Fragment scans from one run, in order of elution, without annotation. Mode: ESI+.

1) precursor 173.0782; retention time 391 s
-----
172.1677(0.116);
173.0796(1.000)
-----

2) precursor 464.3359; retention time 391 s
-----
96.0425(0.056);
97.1033(0.111);
115.0532(0.060);
121.1040(0.074);
147.0855(0.109);
148.1102(0.077);
149.0614(0.121);
149.0960(0.232);
156.9609(0.063);
162.1281(0.067);
179.9698(0.060);
190.0436(0.065);
190.1335(0.051);
209.1191(0.114);
232.1338(0.063);
237.2489(0.056);
250.1431(0.176);
251.1410(0.081);
296.1561(0.070);
306.2090(0.097);
311.2892(0.070);
352.2165(0.063);
359.9838(0.079);
376.1790(0.070);
400.0318(0.074);
404.2185(0.049);
446.2187(0.084);
464.3381(1.000)
-----

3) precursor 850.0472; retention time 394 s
-----
245.9365(0.149);
299.9246(0.054);
451.9485(0.056);
543.9626(0.058);
675.9843(0.083);
808.0006(1.000);
809.0082(0.186);
810.0112(0.045);
846.5266(0.062);
847.5308(0.077);
850.0526(0.094)
-----

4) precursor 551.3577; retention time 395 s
-----
137.0604(0.032);
139.0747(0.055);
167.0722(0.060);
183.0670(0.045);
185.0799(0.038);
489.3213(0.027);
549.3394(0.614);
551.3548(1.000)
-----

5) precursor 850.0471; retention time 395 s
-----
245.9345(0.094);
431.9487(0.045);
543.9615(0.062);
675.9825(0.074);
693.9955(0.077);
807.9987(1.000);
808.9984(0.247);
850.0484(0.125)
-----

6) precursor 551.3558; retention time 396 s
-----
113.1044(0.067);
125.0214(0.062);
137.0590(0.086);
138.1088(0.080);
154.1200(0.075);
157.0975(0.082);
165.0556(0.075);
167.0736(0.084);
185.0853(0.168);
187.1110(0.060);
227.9126(0.069);
238.1369(0.067);
266.1391(0.053);
268.2667(0.089);
308.1373(0.075);
309.0195(0.078);
311.2977(0.177);
312.1458(0.055);
318.2634(0.106);
330.0475(0.080);
335.1929(0.058);
437.2108(0.098);
489.3042(0.080);
525.4756(0.058);
527.0560(0.082);
548.3175(0.058);
549.3380(0.954);
551.3541(1.000)
-----

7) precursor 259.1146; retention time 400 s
-----
85.1027(0.056);
102.0963(0.078);
103.0744(0.034);
116.1022(0.062);
131.0827(0.042);
235.8744(0.051);
257.2652(0.040);
259.1132(1.000)
-----

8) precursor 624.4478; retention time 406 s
-----
183.9592(0.058);
189.1210(0.082);
190.1572(0.056);
207.1365(0.098);
208.1404(0.072);
212.9166(0.114);
216.1387(0.155);
234.1468(0.164);
235.1361(0.200);
236.1374(0.069);
244.1351(0.076);
246.9256(0.091);
247.9314(0.079);
262.1458(0.085);
277.8124(0.060);
278.1363(0.069);
280.1542(1.000);
281.1568(0.179);
287.9403(0.062);
288.9272(0.057);
290.9199(0.099);
298.1617(0.539);
335.2192(0.057);
340.1693(0.084);
475.9867(0.059);
539.9955(0.071);
558.0165(0.090);
622.0287(0.563)
-----

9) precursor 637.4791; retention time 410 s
-----
178.1187(0.180);
178.1434(0.109);
223.1441(0.387);
251.1420(0.541);
269.1472(0.260);
270.1528(0.249);
311.1665(0.385);
313.2803(0.117);
335.2668(0.138);
353.2043(0.223);
363.2676(0.294);
381.2731(0.342);
382.2713(0.133);
395.2922(0.119);
423.2508(0.138);
423.2849(0.804);
424.2789(0.135);
441.3223(0.154);
442.3061(0.143);
465.3309(0.188);
466.3351(0.204);
499.0365(0.114);
507.3442(0.146);
525.3625(0.109);
553.4148(0.178);
577.4515(0.663);
578.4856(0.159);
637.4791(1.000)
-----

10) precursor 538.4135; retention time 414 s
-----
121.1004(0.042);
133.0873(0.041);
162.1266(0.081);
163.1100(0.054);
190.1214(0.110);
208.1319(0.118);
218.1166(0.068);
234.1117(0.062);
236.1284(0.222);
237.1295(0.052);
252.1217(0.063);
254.1375(1.000);
255.1382(0.119);
272.1513(0.089);
282.2835(0.061)
-----

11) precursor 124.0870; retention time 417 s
-----
123.0474(0.053);
123.0963(0.154);
123.9631(0.069);
124.0868(1.000)
-----

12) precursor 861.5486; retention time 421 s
-----
83.0481(0.068);
107.0507(0.072);
147.0790(0.154);
149.0618(0.100);
163.1113(1.000);
164.1144(0.180);
205.1267(0.076);
219.1747(0.320);
220.1794(0.061);
267.1240(0.133);
415.1763(0.549);
416.1752(0.203);
471.2395(0.706);
472.2395(0.169);
527.2999(0.824);
528.3015(0.128);
529.3095(0.124);
563.2319(0.080);
581.2385(0.382);
582.2393(0.156);
583.3708(0.086);
637.3005(0.501);
638.2964(0.165);
675.3508(0.202);
693.3602(0.187);
694.3705(0.092);
731.4129(0.068);
732.4202(0.096)
-----

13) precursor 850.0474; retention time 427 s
-----
243.9407(0.086);
245.9352(0.129);
246.9204(0.069);
247.9303(0.044);
563.9727(0.050);
655.9778(0.103);
675.9778(0.088);
808.0016(1.000);
809.0089(0.141);
850.0536(0.094)
-----

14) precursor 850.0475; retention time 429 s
-----
175.9907(0.048);
245.9365(0.091);
246.9219(0.058);
675.9820(0.049);
807.9999(1.000);
809.0098(0.144);
850.0492(0.126)
-----

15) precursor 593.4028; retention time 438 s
-----
133.0996(0.017);
139.0744(0.019);
143.0815(0.015);
145.1007(0.020);
162.1249(0.021);
167.0725(0.018);
213.0805(0.032);
216.0997(0.014);
233.0785(0.021);
237.1163(0.018);
252.2077(0.015);
294.1342(0.082);
295.1317(0.017);
306.2212(0.014);
312.1371(0.026);
313.0930(0.020);
320.2946(0.014);
327.3405(0.022);
347.1388(0.016);
391.2914(0.014);
405.2501(0.018);
471.8962(0.020);
533.3788(0.014);
574.4736(0.014);
576.5696(0.014);
591.3864(0.243);
591.6115(0.028);
593.3989(1.000)
-----

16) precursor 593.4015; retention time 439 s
-----
96.0899(0.054);
121.0626(0.055);
123.1158(0.057);
137.0618(0.059);
139.0753(0.051);
151.0737(0.054);
154.0826(0.046);
167.0721(0.051);
190.9017(0.040);
195.0994(0.045);
202.1237(0.091);
213.0449(0.051);
233.1706(0.032);
294.0881(0.057);
294.1348(0.145);
310.3087(0.205);
361.2509(0.045);
365.1867(0.035);
391.2813(0.040);
424.3038(0.051);
457.2294(0.037);
479.2614(0.108);
481.2730(0.042);
518.0129(0.051);
536.3551(0.042);
572.8113(0.046);
591.3855(0.470);
593.4084(1.000)
-----

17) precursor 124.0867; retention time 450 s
-----
83.0546(0.045);
124.0869(1.000)
-----

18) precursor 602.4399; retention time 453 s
-----
137.1304(0.022);
161.0601(0.020);
179.0820(0.026);
189.0283(0.025);
189.1683(0.029);
206.9891(0.022);
211.2263(0.040);
242.2831(0.019);
243.2959(0.028);
245.1280(0.019);
247.1710(0.022);
250.1128(0.028);
264.1214(0.028);
288.1269(0.022);
302.0953(0.022);
304.1196(0.020);
349.0324(0.025);
352.2259(0.021);
376.1737(0.042);
378.1883(0.039);
379.2071(0.030);
394.1618(0.020);
433.2618(0.028);
490.3141(0.095);
492.2813(0.025);
600.3274(0.021);
600.4240(0.093);
602.4383(1.000)
-----

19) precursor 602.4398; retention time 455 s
-----
149.0549(0.014);
187.1170(0.015);
208.2085(0.018);
225.0772(0.024);
238.1498(0.017);
241.1142(0.022);
251.9553(0.017);
265.0060(0.020);
279.1936(0.016);
305.2946(0.017);
338.2986(0.017);
358.3453(0.018);
362.1924(0.014);
376.1765(0.015);
378.1794(0.027);
381.2729(0.016);
411.3265(0.017);
422.3831(0.015);
455.3392(0.016);
484.2676(0.017);
490.3198(0.021);
553.3674(0.018);
590.4097(0.017);
598.7024(0.016);
600.2689(0.015);
600.3309(0.023);
600.4229(0.108);
602.4393(1.000)
-----

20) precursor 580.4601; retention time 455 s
-----
107.0493(0.065);
150.0914(0.080);
163.1102(0.102);
168.1019(0.052);
190.1242(0.069);
192.1366(0.123);
236.1289(0.082);
262.1065(0.217);
264.1234(1.000);
265.1235(0.079);
280.1147(0.101);
282.1338(0.406);
283.1399(0.096);
336.1813(0.040);
338.1937(0.114)
-----

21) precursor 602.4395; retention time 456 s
-----
81.0304(0.027);
116.9938(0.018);
127.0769(0.016);
161.0563(0.018);
195.0562(0.014);
197.0809(0.016);
207.1017(0.021);
233.1709(0.021);
255.1018(0.017);
269.1071(0.015);
283.1070(0.018);
296.1941(0.015);
315.1833(0.017);
335.2189(0.019);
336.2650(0.018);
338.2334(0.015);
370.2420(0.023);
378.1888(0.039);
433.2137(0.016);
434.2692(0.015);
488.3105(0.015);
489.2954(0.019);
490.3110(0.030);
491.3111(0.021);
521.3978(0.017);
564.8418(0.015);
600.4242(0.343);
602.4387(1.000)
-----

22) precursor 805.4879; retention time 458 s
-----
83.0499(0.053);
107.0489(0.235);
147.0783(0.091);
149.0599(0.229);
150.0576(0.046);
163.1114(1.000);
164.1158(0.130);
205.1245(0.080);
219.1031(0.064);
219.1743(0.110);
267.1216(0.061);
365.1967(0.043);
415.1750(0.415);
416.1782(0.088);
471.2368(0.484);
472.2358(0.125);
527.2994(0.470);
528.3032(0.183);
563.2281(0.110);
581.2390(0.219);
582.2430(0.108);
619.2895(0.087);
620.3093(0.042);
637.3043(0.097);
638.3069(0.065);
675.3520(0.096);
676.3528(0.076);
731.4141(0.117)
-----

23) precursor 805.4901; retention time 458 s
-----
83.0520(0.056);
107.0528(0.079);
147.0802(0.161);
149.0613(0.148);
163.1111(1.000);
164.1146(0.085);
205.1209(0.092);
219.1732(0.097);
267.1268(0.053);
305.1429(0.063);
365.1935(0.052);
415.1748(0.636);
416.1770(0.172);
471.2353(0.436);
472.2440(0.206);
527.3007(0.636);
528.3036(0.135);
529.3108(0.052);
563.2195(0.131);
581.2390(0.406);
582.2485(0.062);
619.2853(0.061);
620.2932(0.092);
637.2933(0.168);
638.3121(0.069);
675.3555(0.112);
731.4208(0.121);
732.4177(0.105)
-----

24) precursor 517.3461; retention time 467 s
-----
98.9830(0.057);
107.0863(0.044);
167.0579(0.048);
169.0992(0.055);
177.1633(0.047);
230.1736(0.044);
251.0491(0.489);
252.0484(0.104);
265.0202(0.069);
307.1014(0.282);
308.1141(0.117);
363.1351(0.041);
363.1750(0.450);
419.2357(1.000);
420.2417(0.258);
437.2454(0.076);
441.1813(0.041);
475.2967(0.431);
476.4690(0.044);
493.3067(0.045);
515.3561(0.269);
515.5364(0.074);
515.5759(0.054)
-----

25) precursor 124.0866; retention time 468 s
-----
123.0889(0.233);
124.0604(0.047);
124.0867(1.000)
-----

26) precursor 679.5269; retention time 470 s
-----
117.0892(0.105);
177.1044(0.066);
205.1345(0.106);
206.1218(0.221);
223.1434(0.111);
224.1505(0.096);
233.1288(0.084);
251.1419(0.137);
279.1313(0.557);
280.1415(0.097);
298.1472(0.123);
335.1995(0.330);
335.2747(0.099);
336.2016(0.117);
353.2091(0.306);
391.2573(0.324);
392.2654(0.105);
409.2687(0.171);
457.1926(0.075);
465.3334(1.000);
466.3358(0.241);
483.3481(0.115);
521.3944(0.272);
522.3959(0.112);
567.4039(0.101);
568.4047(0.070);
595.4728(0.299);
679.5289(0.397)
-----

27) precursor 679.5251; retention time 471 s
-----
121.1035(0.109);
137.1079(0.084);
177.1376(0.136);
178.1223(0.082);
179.1538(0.086);
205.1342(0.242);
206.1174(0.111);
223.1460(0.136);
225.1235(0.097);
233.1255(0.124);
251.1373(0.246);
252.1475(0.082);
279.1321(0.304);
297.1486(0.162);
307.1993(0.109);
335.1989(0.208);
353.2119(0.166);
391.2611(0.386);
392.2659(0.089);
409.2662(0.163);
437.3375(0.092);
465.3346(1.000);
466.3325(0.207);
467.3367(0.096);
483.3477(0.163);
521.3940(0.528);
522.4042(0.188);
679.5253(0.538)
-----

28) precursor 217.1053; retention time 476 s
-----
89.0593(0.084);
120.0786(0.024);
217.1062(1.000)
-----

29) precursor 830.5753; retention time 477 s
-----
117.0944(0.036);
159.0802(0.058);
215.1436(0.041);
242.1543(0.080);
260.1652(0.101);
270.1503(0.095);
288.1558(0.095);
289.1573(0.034);
305.1711(0.037);
306.1682(0.073);
307.1750(0.046);
316.1577(0.074);
334.1666(0.191);
352.1781(0.050);
486.2909(0.045);
528.2838(0.033);
546.3005(0.042);
547.3155(0.034);
598.4034(0.128);
599.3980(0.038);
658.4337(0.110);
659.4366(0.038);
710.5392(0.107);
770.5541(0.166);
771.5680(0.081);
772.5652(0.037);
828.5551(0.158);
830.5771(1.000)
-----

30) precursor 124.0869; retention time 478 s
-----
83.0615(0.048);
124.0872(1.000)
-----

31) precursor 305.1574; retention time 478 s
-----
107.0850(0.079);
129.1189(0.236);
161.1342(0.135);
220.1206(0.148);
244.0049(0.100);
303.1465(0.327);
305.1568(1.000)
-----

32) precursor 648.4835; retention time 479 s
-----
87.0437(0.059);
135.0795(0.092);
150.0970(0.062);
161.0929(0.074);
175.1115(0.064);
185.0934(0.065);
186.2256(0.052);
190.1240(0.432);
203.1160(0.055);
217.1173(0.123);
226.1195(0.051);
227.0935(0.047);
245.1148(0.104);
276.1649(0.081);
278.1508(0.054);
286.1450(0.223);
304.1488(0.081);
322.1624(0.090);
350.1576(0.055);
360.2271(0.072);
378.2336(0.251);
406.2260(0.361);
438.3379(0.057);
462.2789(0.054);
490.3556(0.095);
518.3369(0.066);
536.3591(0.051);
648.4834(1.000)
-----

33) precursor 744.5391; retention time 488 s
-----
174.1290(0.027);
189.1250(0.027);
216.1337(0.051);
217.1214(0.028);
218.1474(0.031);
233.0806(0.025);
244.1332(0.035);
251.0956(0.091);
262.1397(0.028);
269.1061(0.047);
280.1490(0.029);
290.1393(0.038);
305.1722(0.038);
306.1759(0.024);
308.1472(0.051);
309.1488(0.047);
326.1676(0.026);
348.1390(0.033);
460.2649(0.091);
489.3242(0.020);
572.3904(0.199);
573.3925(0.066);
632.4135(0.056);
633.4141(0.055);
684.5141(0.073);
685.5291(0.021);
742.5203(0.118);
744.5402(1.000)
-----

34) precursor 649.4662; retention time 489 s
-----
87.0445(0.039);
139.0771(0.036);
147.0448(0.033);
149.0578(0.060);
165.0542(0.026);
167.0692(0.027);
175.0371(0.029);
193.0528(0.061);
194.1248(0.025);
213.0732(0.059);
250.1423(0.026);
294.1341(0.263);
295.1329(0.032);
312.1427(0.121);
425.2149(0.035);
426.2206(0.026);
427.2383(0.025);
475.3091(0.050);
476.3099(0.034);
531.2439(0.025);
535.3328(0.031);
536.3290(0.028);
537.3387(0.087);
538.3504(0.034);
587.3151(0.026);
587.4351(0.028);
647.4511(0.539);
649.4653(1.000)
-----

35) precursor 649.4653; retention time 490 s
-----
229.0658(0.034);
250.1466(0.055);
294.1322(0.194);
295.1348(0.037);
312.1444(0.101);
475.3050(0.049);
537.3427(0.068);
647.4500(0.760);
649.4659(1.000)
-----

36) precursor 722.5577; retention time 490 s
-----
174.1264(0.077);
182.0811(0.070);
188.1449(0.048);
216.1390(0.129);
234.1472(0.082);
244.1344(0.144);
251.0905(0.265);
262.1419(0.078);
280.1535(0.056);
288.1187(0.057);
290.1409(0.042);
306.1295(0.048);
308.1487(1.000);
309.1517(0.169);
311.1107(0.068);
326.1603(0.191);
382.2193(0.043);
442.2784(0.041);
550.4127(0.045);
666.5243(0.053)
-----

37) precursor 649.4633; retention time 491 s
-----
87.0465(0.036);
117.0899(0.034);
119.0482(0.023);
147.0459(0.021);
149.0577(0.032);
166.0581(0.020);
205.1710(0.024);
208.1366(0.026);
213.0739(0.067);
214.0790(0.028);
260.1286(0.020);
286.2577(0.021);
294.1320(0.118);
295.1387(0.028);
312.1462(0.086);
340.1829(0.028);
363.1790(0.028);
365.1980(0.026);
425.2177(0.025);
461.2598(0.021);
477.3203(0.021);
537.3403(0.031);
538.3527(0.052);
587.3143(0.026);
589.4556(0.025);
646.9203(0.026);
647.4473(0.447);
649.4653(1.000)
-----

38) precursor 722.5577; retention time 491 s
-----
85.0272(0.044);
161.0599(0.059);
174.1290(0.059);
188.1457(0.059);
189.1271(0.151);
198.1258(0.045);
210.0740(0.064);
216.1365(0.155);
217.1227(0.078);
234.1486(0.146);
235.1525(0.075);
244.1326(0.164);
245.1349(0.050);
248.1279(0.045);
251.0915(0.103);
262.1427(0.156);
269.0997(0.065);
272.1263(0.060);
280.1499(0.088);
288.1272(0.063);
290.1418(0.087);
308.1497(1.000);
309.1526(0.170);
324.1474(0.054);
326.1615(0.191);
420.2690(0.048);
495.2610(0.059);
666.5255(0.128)
-----

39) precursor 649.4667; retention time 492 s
-----
121.0642(0.016);
139.0765(0.015);
167.0715(0.022);
177.0548(0.021);
185.0773(0.013);
195.0641(0.025);
211.0634(0.012);
213.0746(0.085);
233.0927(0.017);
264.2703(0.013);
294.1341(0.037);
304.1593(0.017);
312.1413(0.019);
477.3196(0.040);
535.3318(0.020);
537.3392(0.016);
589.4465(0.022);
647.4507(0.280);
647.6141(0.012);
649.4647(1.000)
-----

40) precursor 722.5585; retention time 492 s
-----
161.0587(0.073);
174.1276(0.122);
188.1446(0.100);
189.1270(0.055);
210.0740(0.047);
216.1372(0.169);
217.1415(0.092);
218.1492(0.044);
228.0858(0.073);
234.1473(0.176);
244.1332(0.190);
248.1337(0.059);
251.0926(0.098);
262.1433(0.107);
263.1470(0.042);
270.0995(0.049);
272.1231(0.045);
280.1555(0.117);
290.1407(0.107);
306.1330(0.121);
307.1377(0.048);
308.1489(1.000);
309.1505(0.167);
312.1439(0.047);
326.1587(0.298);
340.2091(0.043);
438.2811(0.113);
666.5330(0.076)
-----

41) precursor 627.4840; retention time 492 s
-----
121.0659(0.181);
139.0765(0.083);
149.0577(0.138);
167.0689(0.095);
177.0538(0.047);
179.0714(0.055);
181.0524(0.054);
185.0793(0.076);
193.0449(0.063);
195.0648(0.103);
211.0605(0.133);
213.0749(1.000);
214.0752(0.108);
229.0699(0.115);
231.0849(0.220);
235.0632(0.089);
253.0716(0.173);
309.1298(0.048)
-----

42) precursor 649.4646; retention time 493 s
-----
93.0668(0.023);
101.1004(0.025);
121.0688(0.043);
139.0769(0.026);
149.0623(0.050);
150.0607(0.028);
158.1055(0.023);
177.0545(0.044);
193.0449(0.028);
195.0662(0.056);
213.0737(0.127);
214.0822(0.030);
264.2741(0.023);
305.1737(0.041);
365.1965(0.042);
423.1967(0.027);
477.3191(0.043);
478.3170(0.026);
535.3286(0.024);
589.4414(0.095);
590.4481(0.027);
647.3876(0.022);
647.4479(0.552);
649.4640(1.000)
-----

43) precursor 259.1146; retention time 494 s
-----
123.1166(0.091);
135.0418(0.049);
138.0903(0.084);
156.0915(0.068);
208.8779(0.068);
212.1452(0.068);
218.1807(0.098);
259.1157(1.000)
-----

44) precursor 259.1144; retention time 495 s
-----
186.2175(0.038);
213.0532(0.043);
257.2753(0.043);
259.1133(1.000)
-----

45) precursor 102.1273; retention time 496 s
-----
81.0604(0.195);
102.1306(1.000)
-----

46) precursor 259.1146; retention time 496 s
-----
184.1295(0.030);
256.8550(0.021);
257.2643(0.031);
259.1154(1.000)
-----

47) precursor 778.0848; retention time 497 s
-----
87.0447(0.335);
117.0887(0.260);
118.0995(0.097);
137.1134(0.089);
153.0928(0.089);
166.1312(0.103);
184.0677(0.113);
195.1402(0.087);
219.0965(0.099);
243.9401(0.168);
258.9631(0.087);
287.1681(0.097);
290.1437(0.111);
297.9320(0.103);
301.1959(0.109);
306.1359(0.093);
315.9435(0.146);
348.9716(0.170);
363.1898(0.271);
367.7543(0.089);
409.9525(0.103);
429.9567(0.162);
449.8781(0.093);
495.5067(0.095);
561.9750(0.109);
693.9863(1.000);
694.9962(0.178);
736.0434(0.331)
-----

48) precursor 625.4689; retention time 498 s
-----
113.1367(0.083);
121.0653(0.090);
123.0437(0.083);
137.0599(0.185);
139.0755(0.093);
147.0452(0.074);
151.0361(0.067);
163.0735(0.055);
165.0529(0.113);
175.0377(0.062);
183.0645(0.129);
192.1880(0.059);
193.0450(0.257);
211.0581(1.000);
212.0637(0.156);
213.0688(0.079);
222.1170(0.096);
225.9335(0.064);
229.0708(0.153);
245.9353(0.063);
268.1181(0.272);
270.9302(0.055);
288.9255(0.055);
333.9391(0.052);
344.2136(0.058);
540.0054(0.064);
622.0287(0.711);
623.0392(0.250)
-----

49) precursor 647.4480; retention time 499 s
-----
133.0296(0.053);
165.0606(0.051);
169.0828(0.037);
197.1578(0.035);
211.0569(0.156);
212.0653(0.042);
239.1561(0.046);
347.1725(0.035);
363.1764(0.146);
385.2176(0.034);
391.2865(0.076);
423.2072(0.056);
475.2980(0.045);
476.2987(0.082);
491.4322(0.036);
535.3175(0.076);
536.3286(0.036);
551.5170(0.036);
587.4257(0.080);
588.4338(0.034);
611.6027(0.034);
618.6607(0.046);
628.5867(0.047);
644.4655(0.081);
644.6108(0.041);
645.4333(0.095);
645.5005(0.035);
647.4481(1.000)
-----

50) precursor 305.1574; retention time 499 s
-----
91.0521(0.059);
191.1031(0.073);
197.1477(0.031);
199.1668(0.148);
217.1008(0.112);
252.1735(0.101);
266.2632(0.084);
285.1474(0.056);
303.1367(0.322);
305.1545(1.000)
-----

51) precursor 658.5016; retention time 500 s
-----
81.0295(0.007);
87.0440(0.018);
120.0895(0.008);
125.0799(0.010);
161.0585(0.009);
161.1295(0.008);
176.1370(0.008);
179.0668(0.008);
203.1293(0.012);
211.1506(0.008);
225.0732(0.015);
227.0930(0.040);
237.2223(0.008);
265.1257(0.011);
416.2418(0.013);
432.2392(0.008);
434.2614(0.052);
439.2017(0.009);
477.3192(0.011);
545.3535(0.009);
546.3137(0.011);
546.3772(0.056);
547.3726(0.011);
601.4457(0.009);
655.5656(0.011);
656.4879(0.090);
656.5969(0.016);
658.5037(1.000)
-----

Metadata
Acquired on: maXis
Method: RP C18 LC-MS/MS positive, maXis qTOF
Run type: blank
Title: AMG 500 antibiotics 09222016
